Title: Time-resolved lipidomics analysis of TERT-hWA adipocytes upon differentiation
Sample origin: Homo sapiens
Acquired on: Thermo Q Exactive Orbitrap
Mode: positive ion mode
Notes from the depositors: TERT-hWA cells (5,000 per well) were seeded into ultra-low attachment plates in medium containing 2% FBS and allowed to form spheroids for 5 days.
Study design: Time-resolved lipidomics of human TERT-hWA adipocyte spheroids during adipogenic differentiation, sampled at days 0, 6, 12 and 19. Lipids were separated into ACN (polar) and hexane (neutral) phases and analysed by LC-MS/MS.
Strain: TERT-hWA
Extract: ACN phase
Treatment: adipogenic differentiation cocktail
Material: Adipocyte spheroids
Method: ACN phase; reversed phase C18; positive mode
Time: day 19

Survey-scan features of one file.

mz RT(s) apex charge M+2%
346.0322 1384 5.6e4 - -
374.3271 1384 5.2e4 - -
339.1785 1384 4.8e4 - -
305.1723 1384 4.7e4 - -
833.2424 1384 4.3e4 - -
462.1473 1387 8.3e4 - -
568.3249 1387 4.2e4 - -
286.2745 1387 4.1e4 - -
536.8036 1389 5.9e4 - -
693.8369 1389 5.1e4 - -
672.5260 1389 5.0e4 - -
365.1939 1395 5.0e4 - -
273.1391 1397 5.3e4 - -
355.1735 1397 4.8e4 - -
601.4723 1397 4.7e4 - -
604.7909 1397 4.7e4 - -
257.2114 1400 4.0e4 - -
845.8014 1400 4.0e4 - -
357.2039 1403 5.5e4 - -
613.1842 1403 5.3e4 - -
279.1936 1403 4.5e4 - -
341.2672 1405 5.0e4 - -
555.1776 1405 4.5e4 - -
563.8227 1405 4.3e4 - -
514.8763 1408 4.6e4 - -
274.1715 1413 6.2e4 - -
252.0508 1413 4.4e4 - -
334.2953 1413 4.4e4 - -
306.2428 1416 6.3e4 - -
563.3709 1416 5.1e4 - -
381.3414 1416 5.0e4 - -
369.2979 1416 4.6e4 - -
803.5450 1416 4.5e4 - -
391.2583 1416 4.1e4 - -
328.2485 1419 5.0e4 - -
267.2321 1419 4.9e4 - -
344.0351 1419 4.9e4 - -
300.2538 1419 4.8e4 - -
709.8262 1421 7.8e4 - -
626.2127 1421 6.3e4 - -
322.2956 1421 4.7e4 - -
400.2977 1421 4.6e4 - -
665.4610 1421 4.0e4 - -
752.7917 1424 6.7e4 - -
974.8145 1424 5.3e4 - -
563.8223 1427 5.0e4 - -
495.8346 1429 6.0e4 - -
298.2459 1429 5.2e4 - -
256.1548 1429 4.3e4 - -
568.3253 1429 4.0e4 - -
367.2105 1429 3.9e4 - -
268.1993 1432 4.8e4 - -
845.8003 1432 4.7e4 - -
332.9159 1432 4.6e4 - -
628.1940 1432 4.3e4 - -
326.2544 1435 4.9e4 - -
377.2691 1437 4.9e4 - -
280.1757 1437 4.1e4 - -
300.1138 1440 5.6e4 - -
297.2793 1440 5.2e4 - -
269.0746 1442 7.0e4 - -
336.2383 1442 4.4e4 - -
659.5147 1442 4.0e4 - -
334.3319 1445 5.8e4 - -
355.1734 1445 4.9e4 - -
833.2429 1445 4.6e4 - -
456.2304 1448 5.6e4 - -
258.2070 1448 5.0e4 - -
384.3476 1448 4.7e4 - -
682.8073 1450 1.3e5 - -
392.2289 1450 6.1e4 - -
562.5207 1450 6.0e4 - -
327.3820 1450 5.3e4 - -
329.1943 1450 5.1e4 - -
536.8036 1450 5.0e4 - -
330.2642 1450 4.9e4 - -
613.1840 1450 4.9e4 - -
311.2948 1450 4.4e4 - -
365.1938 1450 4.2e4 - -
316.2122 1453 6.5e4 - -
272.2589 1453 5.8e4 - -
514.8761 1456 5.4e4 - -
381.3414 1456 4.9e4 - -
439.8726 1458 5.9e4 - -
257.1749 1458 5.7e4 - -
353.1941 1458 5.2e4 - -
379.2531 1461 5.7e4 - -
380.2285 1461 4.6e4 - -
429.3195 1464 5.6e4 - -
352.2339 1466 5.5e4 - -
263.0818 1466 4.6e4 - -
974.8143 1466 4.6e4 - -
332.9159 1466 4.6e4 - -
344.0353 1469 4.7e4 - -
555.1775 1469 4.6e4 - -
303.9853 1469 4.4e4 - -
803.5447 1472 5.4e4 - -
538.8007 1472 5.2e4 - -
375.2142 1472 4.5e4 - -
367.2102 1472 4.3e4 - -
489.8770 1472 4.2e4 - -
334.3319 1474 5.4e4 - -
339.1784 1474 4.9e4 - -
291.1938 1474 4.9e4 - -
421.8890 1474 4.6e4 - -
369.2977 1474 4.3e4 - -
363.9303 1477 1.1e5 - -
329.2304 1477 5.9e4 - -
357.2040 1477 5.9e4 - -
267.2688 1477 4.5e4 - -
563.3709 1480 5.7e4 - -
289.1414 1480 4.1e4 - -
402.3584 1482 5.5e4 - -
307.1521 1485 5.0e4 - -
886.7686 1488 5.6e4 - -
392.2289 1488 5.1e4 - -
614.8197 1490 1.6e5 - -
258.1705 1490 5.9e4 - -
263.0820 1490 4.4e4 - -
830.8084 1490 4.3e4 - -
488.9565 1493 8.0e4 - -
456.2302 1493 5.4e4 - -
322.2956 1493 4.7e4 - -
300.1811 1495 6.1e4 - -
628.1943 1495 5.2e4 - -
326.2545 1495 5.1e4 - -
378.3219 1498 4.8e4 - -
291.1569 1501 5.3e4 - -
300.1139 1501 5.1e4 - -
336.2383 1501 4.6e4 - -
820.7795 1501 4.3e4 - -
585.4773 1503 5.4e4 - -
400.2976 1503 5.3e4 - -
257.1749 1503 5.1e4 - -
594.6023 1503 4.4e4 - -
672.5267 1503 4.4e4 - -
267.2322 1509 5.7e4 - -
295.1900 1509 5.5e4 - -
385.2355 1511 9.7e4 - -
353.2302 1514 4.6e4 - -
409.9185 1514 4.4e4 - -
477.9062 1517 4.2e4 - -
321.2057 1519 6.4e4 - -
322.2230 1519 5.1e4 - -
688.5219 1519 5.1e4 - -
258.2070 1519 5.0e4 - -
346.0322 1519 4.8e4 - -
387.1362 1519 4.5e4 - -
323.1820 1519 4.4e4 - -
638.6571 1522 5.4e4 - -
300.2539 1522 4.9e4 - -
328.2486 1525 5.8e4 - -
427.2463 1525 5.6e4 - -
263.1631 1525 4.5e4 - -
280.1758 1525 3.8e4 - -
305.1724 1527 6.1e4 - -
362.2274 1527 4.4e4 - -
344.1859 1530 5.4e4 - -
536.8037 1530 5.2e4 - -
478.9277 1530 4.6e4 - -
341.9304 1533 5.5e4 - -
405.2641 1533 4.5e4 - -
464.2937 1535 6.3e4 - -
456.2305 1535 5.7e4 - -
556.9443 1538 5.5e4 - -
326.2545 1538 5.4e4 - -
439.8725 1540 5.2e4 - -
531.4781 1540 5.0e4 - -
498.4008 1540 5.0e4 - -
286.2745 1540 4.7e4 - -
367.2102 1540 4.4e4 - -
334.2953 1540 4.2e4 - -
787.8417 1543 4.8e4 - -
646.4594 1543 4.5e4 - -
380.2285 1548 5.1e4 - -
441.2108 1548 5.0e4 - -
307.1521 1548 4.8e4 - -
263.0818 1548 4.7e4 - -
670.8387 1551 5.3e4 - -
442.2149 1551 4.7e4 - -
330.2641 1554 5.1e4 - -
346.0320 1554 4.7e4 - -
276.1447 1556 5.1e4 - -
272.2589 1556 4.8e4 - -
421.8890 1556 4.7e4 - -
327.3819 1559 7.0e4 - -
291.1937 1559 6.6e4 - -
429.3197 1559 6.2e4 - -
276.2175 1559 6.0e4 - -
353.1941 1559 5.5e4 - -
355.1733 1559 5.4e4 - -
585.4499 1562 4.5e4 - -
420.9688 1564 8.2e4 - -
638.6570 1564 4.9e4 - -
818.7812 1567 5.8e4 - -
513.3718 1570 8.0e4 - -
273.1391 1570 5.2e4 - -
276.2620 1570 4.6e4 - -
253.1205 1570 3.9e4 - -
300.1138 1572 4.9e4 - -
604.7909 1572 4.5e4 - -
279.1803 1575 5.9e4 - -
301.9883 1575 5.7e4 - -
402.3583 1575 5.3e4 - -
281.2110 1575 4.9e4 - -
279.1941 1578 5.6e4 - -
670.8381 1580 5.6e4 - -
325.2211 1580 5.3e4 - -
465.3778 1583 8.2e4 - -
353.2301 1583 4.5e4 - -
628.1941 1586 5.4e4 - -
344.1049 1588 1.1e5 - -
341.2671 1588 5.8e4 - -
680.8673 1588 5.8e4 - -
326.2545 1588 5.1e4 - -
365.1937 1591 5.6e4 - -
276.2621 1591 5.5e4 - -
305.1722 1591 5.0e4 - -
268.2123 1596 1.1e5 - -
355.2819 1596 9.5e4 - -
364.1755 1596 5.1e4 - -
263.1632 1596 5.0e4 - -
381.3413 1601 6.6e4 - -
672.5265 1601 6.6e4 - -
536.8034 1601 6.1e4 - -
329.2106 1601 4.6e4 - -
626.2126 1604 6.9e4 - -
441.2109 1604 6.2e4 - -
329.1952 1604 5.1e4 - -
300.1139 1604 4.6e4 - -
422.3270 1607 1.8e5 - -
459.3030 1607 1.7e5 1 -
320.2072 1607 9.6e4 - -
538.8007 1607 4.6e4 - -
562.5208 1609 9.3e4 - -
310.2006 1609 6.9e4 - -
300.1810 1609 5.8e4 - -
365.1577 1609 4.6e4 - -
314.2694 1612 1.8e5 - -
833.2423 1612 5.4e4 - -
538.1643 1615 7.6e4 - -
311.2948 1615 5.7e4 - -
291.1942 1615 5.5e4 - -
419.3521 1615 5.2e4 - -
688.2018 1615 4.5e4 - -
571.4620 1617 1.2e5 - -
291.1568 1617 5.4e4 - -
330.1916 1617 5.3e4 - -
260.1498 1620 1.1e5 - -
353.2304 1620 6.1e4 - -
263.0819 1620 4.8e4 - -
480.1587 1623 7.5e4 - -
341.0940 1623 7.4e4 - -
774.2743 1623 7.1e4 - -
407.2797 1623 6.8e4 - -
380.2285 1623 6.6e4 - -
555.4666 1623 6.0e4 - -
323.1824 1623 5.1e4 - -
277.1418 1625 1.2e5 - -
531.4781 1625 8.3e4 - -
285.2428 1625 7.9e4 - -
415.8781 1625 4.9e4 - -
263.1633 1625 4.7e4 - -
492.4421 1628 1.6e5 1 -
315.1501 1628 8.7e4 - -
456.8476 1628 7.5e4 - -
646.4602 1628 6.7e4 - -
391.2583 1628 6.5e4 - -
495.8347 1628 6.0e4 - -
290.9526 1628 5.8e4 - -
363.3112 1628 4.8e4 - -
475.4156 1631 1.9e5 - -
420.3198 1631 1.7e5 - -
251.1264 1631 1.4e5 - -
327.1786 1631 1.1e5 - -
295.2270 1631 1.0e5 - -
613.1839 1631 6.8e4 - -
283.1756 1631 6.1e4 - -
418.2441 1631 5.2e4 - -
258.2069 1631 5.1e4 - -
322.2957 1631 5.0e4 - -
315.2534 1633 1.7e5 - -
527.4358 1633 1.3e5 - -
256.1624 1633 6.2e4 - -
470.8126 1633 5.8e4 - -
334.2953 1633 5.0e4 - -
270.2796 1636 1.2e5 - -
320.8717 1636 9.3e4 - -
276.1448 1636 6.3e4 - -
524.3961 1636 5.9e4 - -
280.1757 1636 5.7e4 - -
378.3215 1636 5.3e4 - -
659.5146 1636 5.2e4 - -
364.1756 1636 4.8e4 - -
262.9130 1639 1.8e5 - -
428.1995 1639 1.5e5 - -
293.2100 1639 8.1e4 - -
388.8596 1639 7.5e4 - -
286.2017 1639 6.8e4 - -
524.8348 1639 6.8e4 - -
341.2672 1639 5.1e4 - -
308.1710 1639 4.4e4 - -
251.2007 1641 1.3e5 - -
330.1702 1641 8.0e4 - -
326.2545 1641 7.1e4 - -
463.1317 1641 6.7e4 - -
353.1941 1641 5.3e4 - -
374.2178 1641 4.9e4 - -
255.2323 1644 1.9e5 - -
279.2322 1644 1.5e5 - -
298.2460 1644 6.9e4 - -
594.6025 1644 6.9e4 - -
289.1777 1644 6.2e4 - -
272.2588 1644 5.3e4 - -
439.3831 1647 1.7e5 - -
352.3063 1647 1.3e5 - -
332.2067 1647 1.2e5 - -
433.3319 1647 1.2e5 - -
283.1903 1647 8.0e4 - -
291.8717 1647 6.1e4 - -
269.1750 1649 1.3e5 - -
470.2465 1649 9.1e4 - -
286.1654 1649 6.5e4 - -
478.9276 1649 4.7e4 - -
297.2793 1652 8.1e4 - -
268.1758 1652 8.0e4 - -
268.1992 1652 6.7e4 - -
374.3270 1652 6.6e4 - -
476.4191 1652 6.4e4 - -
409.9185 1652 6.3e4 - -
362.2275 1652 6.3e4 - -
299.1851 1652 6.0e4 - -
301.9008 1655 1.0e5 - -
448.3510 1655 7.1e4 - -
252.0508 1655 6.4e4 - -
468.8730 1655 5.5e4 - -
370.1291 1657 1.7e5 - -
378.2129 1657 1.5e5 - -
257.1904 1657 1.5e5 - -
289.9319 1657 1.3e5 - -
411.1729 1657 1.3e5 - -
293.1963 1657 9.7e4 - -
348.2022 1657 6.8e4 - -
328.2485 1657 5.8e4 - -
391.3113 1657 5.3e4 - -
493.4092 1660 1.8e5 - -
252.1891 1660 1.0e5 - -
387.1362 1660 5.9e4 - -
273.1391 1660 5.5e4 - -
350.2178 1660 4.7e4 - -
403.2333 1663 1.7e5 - -
377.3268 1663 8.2e4 - -
264.9102 1663 7.8e4 - -
288.2173 1663 6.5e4 - -
405.2641 1663 5.7e4 - -
429.3195 1663 5.5e4 - -
334.1864 1665 1.5e5 - -
380.2800 1665 1.3e5 - -
366.2643 1665 1.2e5 - -
260.1941 1665 9.0e4 - -
276.2175 1665 6.8e4 - -
601.4723 1665 6.4e4 - -
256.2639 1668 1.4e5 - -
290.1603 1668 1.1e5 - -
306.1915 1668 8.3e4 - -
357.9195 1668 7.6e4 - -
563.3709 1668 7.5e4 - -
300.1810 1668 6.5e4 - -
339.1785 1668 6.5e4 - -
307.1893 1668 4.7e4 - -
276.2619 1671 5.3e4 - -
309.2276 1673 1.2e5 - -
304.1759 1673 1.2e5 - -
321.2058 1673 7.2e4 - -
538.1460 1673 6.7e4 - -
638.6569 1673 5.8e4 - -
281.1001 1673 4.9e4 - -
253.1208 1673 4.8e4 - -
428.1296 1673 4.4e4 - -
305.2525 1676 1.2e5 - -
513.4200 1676 9.7e4 - -
376.2335 1676 9.0e4 - -
304.2125 1676 5.9e4 - -
252.9976 1679 1.7e5 - -
462.1473 1679 8.4e4 - -
274.1887 1679 7.8e4 - -
665.4616 1679 7.3e4 - -
286.2017 1679 7.2e4 - -
301.9885 1679 6.9e4 - -
420.2602 1679 6.7e4 - -
332.8402 1679 6.0e4 - -
419.3524 1679 6.0e4 - -
341.2676 1679 5.5e4 - -
460.3063 1679 4.7e4 - -
277.1781 1681 7.4e4 - -
386.9192 1681 6.7e4 - -
330.2642 1681 6.5e4 - -
555.1774 1681 5.9e4 - -
408.3326 1681 5.4e4 - -
258.2069 1681 5.2e4 - -
